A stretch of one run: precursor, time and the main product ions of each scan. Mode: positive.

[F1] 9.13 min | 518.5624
# over 25%
184.0306 500.2687 501.1825
# 5 to 25%
185.0792 502.0430
# up to 5%
473.0093 501.3537

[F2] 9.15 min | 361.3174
# over 25%
283.1818 293.1522 311.1944 325.1711 329.1584 343.1600
# 5 to 25%
187.1827 189.1506 191.1816 201.1209 251.1276 265.1449 275.1266 284.1548 294.1711 297.1798 301.1820 312.1430 315.2263 326.1731 330.1857 344.2103

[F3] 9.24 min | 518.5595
# over 25%
184.0559 500.2773 501.0872 502.0793
# 5 to 25%
408.0498 459.0197 473.0849 489.0512 499.1207
# up to 5%
185.1064 191.0737 243.0880 257.0281 258.9912 275.0496 363.1920 400.1013 447.0380 475.1147 483.2679 490.9726 492.2107

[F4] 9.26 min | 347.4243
# over 25%
171.0753 177.0875 187.1021 211.0555 221.0831 223.0652 293.1443 311.1782 329.1804
# 5 to 25%
141.0851 145.1051 169.0579 185.0839 189.1590 199.1270 205.1105 219.0750 265.1990 273.0945 291.0852 301.1677 330.1765

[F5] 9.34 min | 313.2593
# over 25%
294.2585 295.1600
# 5 to 25%
161.1035 189.1635 191.1046 199.1026 235.1839 239.0951 253.1271 267.1450 271.1632 277.1660 296.2057
# up to 5%
147.1021 163.1287 187.0138 205.1561 225.0689 237.1746 254.1224 257.1173 270.1576

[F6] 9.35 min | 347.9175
# over 25%
313.1932 331.2007
# 5 to 25%
189.1417 221.0564 223.0759 295.1376 329.2059
# up to 5%
105.0993 145.1303 171.0469 175.0827 177.0615 185.0171 191.0598 203.0857 211.1995 253.1612 254.9977 285.1832 311.1928 328.1929

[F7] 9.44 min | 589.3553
# over 25%
571.0736 572.0286
# 5 to 25%
557.0634 558.0225 573.0232
# up to 5%
242.9989 282.9866 327.0776 529.1287 539.0964 543.1286 545.1199 561.1036

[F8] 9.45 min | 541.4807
# over 25%
485.0741 499.0044 499.9861 507.0231 513.0247 514.0021 522.9739 523.9865 524.9880
# 5 to 25%
469.1068 471.0216 486.0276 497.0212 497.9756 500.9334 525.9896
# up to 5%
464.5532 481.0375 495.0508 514.9922 522.2726 527.0017

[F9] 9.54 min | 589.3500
# over 25%
571.0491 572.0350
# 5 to 25%
557.0355 557.9976 561.0005 573.0192
# up to 5%
242.9782 283.0881 543.0336 570.1522

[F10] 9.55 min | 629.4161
# over 25%
593.1245 611.1051 612.0981
# 5 to 25%
301.0087 324.9737 367.0546 384.9920 397.0558 423.1254 553.1185 567.0299 571.1081 576.1314 583.1445 584.2107 594.1095 595.1070 600.1727 610.1756 613.1298
# up to 5%
575.0155 585.0664

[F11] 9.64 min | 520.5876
# over 25%
184.0540 502.2985
# 5 to 25%
185.0677 503.2755
# up to 5%
504.2295

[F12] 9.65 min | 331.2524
# over 25%
295.1935 313.1738
# 5 to 25%
161.1249 187.1263 189.1478 191.1597 201.1494 203.1278 221.1063 253.1013 277.1850 296.1841 314.1605
# up to 5%
147.1329 159.0960 163.1634 199.1058 213.1437 223.0786 235.1654 239.1053 285.2124

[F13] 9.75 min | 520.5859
# over 25%
184.0222 502.2981 503.3302
# 5 to 25%
315.1069 501.1036 504.1739
# up to 5%
184.9782 511.5860

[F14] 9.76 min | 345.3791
# over 25%
295.1737 313.2071 327.1740
# 5 to 25%
145.0537 149.1170 187.0767 189.0269 191.1796 201.1155 203.1122 235.1436 253.1667 267.1852 277.1226 285.2178 296.1477 309.1836 314.1753 328.1633
# up to 5%
161.0203 205.1926 237.1232

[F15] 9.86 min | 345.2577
# over 25%
282.2571 295.1718 300.2531 313.1814 326.2951 327.2018
# 5 to 25%
187.2162 189.1818 191.1793 203.1008 221.0713 235.1119 253.1736 267.1821 271.1914 277.0930 296.2207 301.2080 308.3196 314.2032 325.0938 328.1913

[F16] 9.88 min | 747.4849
# over 25%
385.2049 483.3929 654.4503 727.0709 727.5425 728.1404 728.5010 729.0813 729.4241 730.0870
# 5 to 25%
383.2345 386.1846 591.2472 609.1891 655.4223 684.1606 709.1904 710.1973 711.1508 727.2722 730.9984 731.3394

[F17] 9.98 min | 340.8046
# over 25%
155.1385 186.2213 296.2786
# 5 to 25%
184.1136 187.2213 200.1637 281.0798 321.1915 323.2788
# up to 5%
113.0070 121.0824 156.1228 227.0517 228.1820 245.1468 295.2465 297.0535 303.1678 304.2717 310.9741 322.1023 322.3044

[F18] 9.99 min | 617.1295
# over 25%
425.0133 580.3254 581.1647 598.3691 599.1414
# 5 to 25%
201.0988 203.1772 286.9970 381.0074 383.0710 385.1069 411.0745 413.0745 423.1118 426.0426 499.3477 521.1107 553.1354 559.2315 582.1730 597.3562 600.0309

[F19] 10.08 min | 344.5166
# over 25%
120.1160 300.2826 327.2790
# 5 to 25%
121.1196 187.1038 203.1028 240.2534 251.1559 267.2336 268.2547 271.0757 277.0627 295.1359 301.2971 313.1939 325.1976
# up to 5%
145.0216 189.1757 257.0441 285.1343 311.1408 326.1692

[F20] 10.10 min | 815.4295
# over 25%
524.1085 796.2005 797.1251 798.0854
# 5 to 25%
506.1136 507.0806 525.1006 779.1440 780.1146 795.2356 799.1273
# up to 5%
523.1299 752.0766 778.0768 795.0272

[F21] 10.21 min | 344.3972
# over 25%
184.2281 186.2192 342.3410
# 5 to 25%
185.2091 187.2277 202.2250 313.1907 325.1895 327.1674
# up to 5%
120.1222 189.1240 201.1165 203.1623 235.1538 240.1538 253.1959 283.2375 285.1125 294.1747 295.2073 300.3326 311.1390

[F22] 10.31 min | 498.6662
# over 25%
480.3351 481.3275
# 5 to 25%
236.1145 387.1760 482.2802
# up to 5%
341.2003 359.2540 385.2192 388.1772 479.2357

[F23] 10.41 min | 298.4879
# over 25%
113.0521 173.0843 180.2091 186.1778 227.1467 251.0532 253.0532 263.3261 277.9078 278.1425 278.3085 280.1174
# 5 to 25%
126.9915 151.9607 218.7810 241.1772 242.2354 265.1454 274.9592 279.7995
# up to 5%
238.0177

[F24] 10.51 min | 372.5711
# over 25%
116.1462 282.2699 300.2603 354.3633
# 5 to 25%
117.1378 301.2349 336.3250 355.3798
# up to 5%
265.2355 283.2471 299.8926

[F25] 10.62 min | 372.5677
# over 25%
116.1144 282.2621 283.2299 300.2534 301.2982 354.3140
# 5 to 25%
117.1482 284.2429 310.3323 336.3968 337.2218 353.2397 355.3584
# up to 5%
129.0507 264.2058 268.2330 297.1978 298.2856 299.0720 319.2406 335.2604 353.9807

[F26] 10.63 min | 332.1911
# over 25%
295.1971 313.1798
# 5 to 25%
187.1634 189.1632 191.1243 203.1294 221.1496 296.2227 314.1837
# up to 5%
109.1165 161.1337 197.0997 223.0758 225.1677 235.1218 239.1208 249.1118 253.1759 267.1590 277.1822 278.1695 315.1841

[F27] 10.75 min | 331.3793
# over 25%
295.1257 313.1785
# 5 to 25%
147.1146 149.0512 167.1219 187.0300 189.1373 190.0436 191.1609 203.0618 221.0721 235.1086 253.1314 277.0911 296.1689 314.1025
# up to 5%
173.1349 175.1222 201.1467 223.0973 267.1490 275.1381

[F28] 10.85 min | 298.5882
# over 25%
169.1468 232.2719 262.0842 268.2405 278.1193 279.1135 281.9592
# 5 to 25%
135.1157 143.1157 159.1019 181.1459 184.1147 218.7714 243.1157 260.0532
# up to 5%
254.3007

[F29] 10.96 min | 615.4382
# over 25%
421.0584 453.0621 479.0732 579.1564 597.1511 598.1183
# 5 to 25%
201.2016 393.0652 394.0680 422.0337 435.0629 441.0934 454.0772 455.0417 467.0860 480.0553 533.0676 534.0845 561.2495 573.1058 580.1467 599.1720

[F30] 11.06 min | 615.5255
# over 25%
453.0560 479.0762 579.1310 597.1405 598.1691 599.1498
# 5 to 25%
201.1440 393.0552 421.0670 422.0185 435.0919 441.0424 454.0650 480.0751 515.1174 533.0941 561.1068 569.0666 573.1128 580.1481 581.1785 596.3344

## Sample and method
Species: Fungi
MS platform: amaZon X
Preparation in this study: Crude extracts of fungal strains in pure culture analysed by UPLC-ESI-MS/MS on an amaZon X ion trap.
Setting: root endosphere isolate
Method: UPLC-ESI-MS/MS, amaZon X
Material: crude extract of pure fungal culture
Dataset: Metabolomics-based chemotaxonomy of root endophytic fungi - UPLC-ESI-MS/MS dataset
